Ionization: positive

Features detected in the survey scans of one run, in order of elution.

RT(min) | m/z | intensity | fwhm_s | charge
4.37 | 130.971 | 9.0e1 | 6 | -
4.40 | 202.100 | 7.7e1 | 4 | -
4.40 | 755.147 | 1.7e1 | 4 | -
4.41 | 484.299 | 1.5e1 | 3 | -
4.44 | 545.221 | 3.6e1 | 4 | -
4.44 | 559.050 | 1.4e1 | 4 | -
4.45 | 580.176 | 1.4e1 | 5 | -
4.46 | 130.973 | 8.3e1 | 4 | -
4.47 | 128.954 | 3.7e1 | 4 | -
4.49 | 571.242 | 4.1e0 | 6 | -
4.51 | 100.511 | 1.0e1 | 3 | -
4.53 | 130.968 | 6.9e1 | 4 | -
4.54 | 159.968 | 1.8e1 | 5 | -
4.55 | 236.928 | 1.2e1 | 4 | -
4.56 | 130.971 | 9.5e1 | 28 | -
4.56 | 434.119 | 9.2e1 | 4 | -
4.56 | 102.020 | 2.1e1 | 4 | -
4.57 | 738.123 | 6.1e0 | 5 | -
4.58 | 143.959 | 1.3e1 | 7 | -
4.58 | 130.006 | 1.0e1 | 4 | -
4.58 | 157.042 | 7.1e0 | 6 | -
4.59 | 758.168 | 2.2e1 | 4 | -
4.59 | 169.970 | 1.2e1 | 3 | -
4.61 | 110.021 | 3.2e1 | 8 | -
4.63 | 611.115 | 1.7e1 | 5 | -
4.63 | 163.128 | 5.1e0 | 4 | -
4.64 | 193.090 | 6.2e1 | 2 | -
4.64 | 683.138 | 2.1e1 | 3 | -
4.64 | 142.981 | 8.1e0 | 3 | -
4.64 | 111.512 | 4.1e0 | 6 | -
4.66 | 544.172 | 8.4e1 | 4 | -
4.66 | 201.010 | 1.4e1 | 7 | -
4.67 | 137.060 | 2.1e1 | 3 | -
4.68 | 128.951 | 2.5e1 | 4 | -
4.68 | 613.339 | 1.6e1 | 4 | -
4.68 | 171.989 | 1.6e1 | 5 | -
4.68 | 454.046 | 5.3e0 | 4 | -
4.69 | 141.962 | 5.1e1 | 14 | -
4.70 | 376.019 | 1.0e1 | 4 | -
4.71 | 595.161 | 5.8e1 | 4 | -
4.71 | 485.090 | 1.4e1 | 3 | -
4.72 | 577.129 | 3.1e1 | 5 | -
4.72 | 465.129 | 1.6e1 | 5 | -
4.72 | 423.096 | 1.1e1 | 4 | -
4.73 | 100.512 | 1.1e1 | 5 | -
4.74 | 436.035 | 6.1e0 | 3 | -
4.75 | 110.016 | 2.2e1 | 9 | -
4.76 | 479.114 | 8.4e1 | 3 | -
4.77 | 321.066 | 1.1e2 | 5 | -
4.77 | 202.949 | 9.1e0 | 4 | -
4.79 | 201.002 | 8.7e0 | 4 | -
4.80 | 129.044 | 1.1e1 | 7 | -
4.81 | 113.969 | 3.5e1 | 6 | -
4.81 | 102.019 | 1.6e1 | 4 | -
4.82 | 159.965 | 1.7e1 | 4 | -
4.83 | 158.005 | 3.5e1 | 5 | -
4.83 | 110.020 | 2.4e1 | 5 | -
4.85 | 147.047 | 3.4e1 | 5 | -
4.85 | 158.029 | 1.5e1 | 6 | -
4.85 | 829.145 | 2.0e1 | 3 | -
4.85 | 849.227 | 1.0e1 | 4 | -
4.87 | 797.676 | 6.2e1 | 3 | -
4.87 | 1596.269 | 3.3e1 | 3 | -
4.87 | 817.205 | 1.6e1 | 4 | -
4.89 | 341.141 | 7.2e0 | 3 | -
4.90 | 385.133 | 8.9e1 | 3 | -
4.90 | 708.080 | 1.4e1 | 4 | -
4.91 | 113.965 | 3.1e1 | 3 | -
4.91 | 128.953 | 2.5e1 | 6 | -
4.94 | 467.020 | 7.1e0 | 4 | -
4.95 | 433.074 | 6.0e1 | 4 | -
4.95 | 110.023 | 3.2e1 | 5 | -
4.96 | 100.513 | 1.2e1 | 8 | -
4.96 | 159.966 | 1.9e1 | 5 | -
4.96 | 130.005 | 1.3e1 | 2 | -
4.97 | 595.157 | 5.6e1 | 6 | -
4.97 | 182.196 | 4.3e1 | 5 | -
4.97 | 139.024 | 1.4e1 | 8 | -
4.97 | 111.983 | 1.2e1 | 4 | -
4.97 | 112.969 | 9.4e0 | 6 | -
5.00 | 671.208 | 8.1e1 | 4 | -
5.02 | 515.173 | 5.3e1 | 5 | -
5.02 | 642.495 | 6.1e0 | 3 | -
5.06 | 113.967 | 3.8e1 | 6 | -
5.06 | 493.109 | 1.9e1 | 5 | -
5.07 | 130.970 | 8.7e1 | 3 | -
5.07 | 655.195 | 6.2e1 | 3 | -
5.07 | 172.005 | 2.4e1 | 3 | -
5.07 | 143.965 | 1.1e1 | 3 | -
5.07 | 110.019 | 3.1e1 | 8 | -
5.07 | 311.153 | 8.1e0 | 4 | -
5.08 | 112.013 | 3.1e1 | 12 | -
5.09 | 101.047 | 8.0e0 | 4 | -
5.10 | 186.962 | 6.9e1 | 7 | -
5.10 | 130.014 | 1.1e1 | 3 | -
5.10 | 145.929 | 8.2e0 | 6 | -
5.10 | 115.956 | 5.1e0 | 3 | -
5.11 | 171.999 | 2.3e1 | 8 | -
5.12 | 789.183 | 7.1e0 | 4 | -
5.13 | 111.023 | 8.7e1 | 48 | -
5.14 | 158.003 | 2.9e1 | 5 | -
5.14 | 803.230 | 1.8e1 | 5 | -
5.17 | 793.182 | 2.1e1 | 4 | -
5.17 | 117.939 | 7.6e0 | 4 | -
5.18 | 639.191 | 5.7e1 | 3 | -
5.18 | 141.964 | 5.2e1 | 4 | -
5.18 | 110.018 | 3.4e1 | 4 | -
5.19 | 184.977 | 1.7e1 | 4 | -
5.21 | 112.522 | 1.1e1 | 4 | -
5.22 | 112.019 | 3.2e1 | 4 | -
5.23 | 113.967 | 4.1e1 | 17 | -
5.24 | 263.964 | 1.7e1 | 2 | -
5.24 | 102.026 | 1.0e1 | 7 | -
5.25 | 114.980 | 8.7e0 | 4 | -
5.26 | 169.983 | 1.5e1 | 5 | -
5.26 | 111.517 | 1.4e1 | 5 | -
5.26 | 117.936 | 5.1e0 | 3 | -
5.29 | 991.036 | 1.2e1 | 4 | -
5.30 | 592.067 | 7.2e1 | 5 | -
5.30 | 526.162 | 2.2e1 | 4 | -
5.30 | 731.201 | 1.5e1 | 3 | -
5.30 | 355.106 | 1.3e1 | 5 | -
5.31 | 588.084 | 9.2e1 | 3 | -
5.32 | 633.083 | 4.8e1 | 5 | -
5.32 | 525.196 | 2.1e1 | 3 | -
5.33 | 498.038 | 8.3e0 | 4 | -
5.34 | 156.976 | 2.2e1 | 3 | -
5.34 | 117.942 | 1.0e1 | 5 | -
5.37 | 111.024 | 9.7e1 | 7 | -
5.37 | 112.013 | 3.0e1 | 4 | -
5.39 | 130.971 | 9.8e1 | 35 | -
5.39 | 111.982 | 1.4e1 | 5 | -
5.40 | 128.963 | 3.4e1 | 4 | -
5.40 | 100.506 | 1.2e1 | 6 | -
5.42 | 186.962 | 8.1e1 | 4 | -
5.42 | 112.018 | 3.3e1 | 4 | -
5.43 | 130.974 | 7.9e1 | 5 | -
5.43 | 201.011 | 1.4e1 | 2 | -
5.44 | 141.959 | 4.4e1 | 5 | -
5.45 | 128.956 | 3.9e1 | 6 | -
5.47 | 743.199 | 1.1e1 | 5 | -
5.48 | 131.968 | 9.1e0 | 5 | -
5.49 | 236.943 | 1.8e1 | 4 | -
5.51 | 744.233 | 8.0e1 | 4 | -
5.51 | 141.964 | 4.6e1 | 10 | -
5.51 | 773.295 | 3.8e1 | 2 | -
5.51 | 184.985 | 2.0e1 | 4 | -
5.53 | 671.206 | 5.6e1 | 4 | -
5.53 | 757.235 | 1.3e1 | 5 | -
5.54 | 516.152 | 6.8e1 | 4 | -
5.55 | 491.122 | 2.1e1 | 3 | -
5.55 | 102.038 | 1.1e1 | 4 | -
5.56 | 102.510 | 6.2e0 | 6 | -
5.57 | 557.171 | 7.2e1 | 3 | -
5.60 | 142.960 | 8.1e0 | 3 | -
5.61 | 100.516 | 1.1e1 | 5 | -
5.64 | 100.511 | 1.2e1 | 8 | -
5.65 | 660.202 | 7.3e1 | 4 | -
5.65 | 158.004 | 3.5e1 | 4 | -
5.65 | 143.959 | 1.7e1 | 3 | -
5.66 | 171.991 | 1.9e1 | 6 | -
5.66 | 139.026 | 1.7e1 | 4 | -
5.66 | 600.295 | 1.1e1 | 4 | -
5.66 | 102.031 | 1.0e1 | 5 | -
5.67 | 815.279 | 7.1e0 | 4 | -
5.68 | 145.941 | 1.6e1 | 5 | -
5.69 | 860.304 | 7.0e0 | 3 | -
5.70 | 816.282 | 4.1e0 | 6 | -
5.71 | 681.134 | 7.1e0 | 5 | -
5.72 | 149.956 | 2.2e1 | 5 | -
5.72 | 130.009 | 1.7e1 | 8 | -
5.72 | 142.987 | 9.7e0 | 5 | -
5.72 | 692.202 | 2.7e1 | 3 | -
5.72 | 742.164 | 2.5e1 | 5 | -
5.72 | 102.512 | 7.5e0 | 4 | -
5.73 | 128.960 | 3.1e1 | 4 | -
5.73 | 184.990 | 2.1e1 | 7 | -
5.73 | 112.957 | 5.1e0 | 5 | -
5.74 | 130.969 | 8.9e1 | 9 | -
5.74 | 110.021 | 3.8e1 | 28 | -
5.74 | 153.951 | 6.1e0 | 2 | -
5.77 | 128.954 | 3.3e1 | 5 | -
5.77 | 461.207 | 2.4e1 | 3 | -
5.78 | 112.525 | 5.5e0 | 6 | -
5.79 | 741.191 | 8.1e0 | 7 | -
5.80 | 451.266 | 3.6e1 | 4 | -
5.81 | 331.077 | 1.9e1 | 5 | -
5.85 | 141.965 | 6.0e1 | 17 | -
5.85 | 130.010 | 1.5e1 | 3 | -
5.85 | 143.963 | 1.2e1 | 3 | -
5.87 | 139.024 | 1.7e1 | 3 | -
5.87 | 208.945 | 1.0e1 | 2 | -
5.89 | 143.042 | 1.2e1 | 6 | -
5.90 | 775.195 | 1.7e1 | 3 | -
5.92 | 186.965 | 7.8e1 | 5 | -
5.94 | 128.962 | 4.1e1 | 5 | -
5.94 | 158.012 | 3.2e1 | 6 | -
5.94 | 689.204 | 3.1e1 | 3 | -
5.94 | 102.099 | 7.2e0 | 3 | -
5.96 | 1465.791 | 8.1e0 | 4 | -
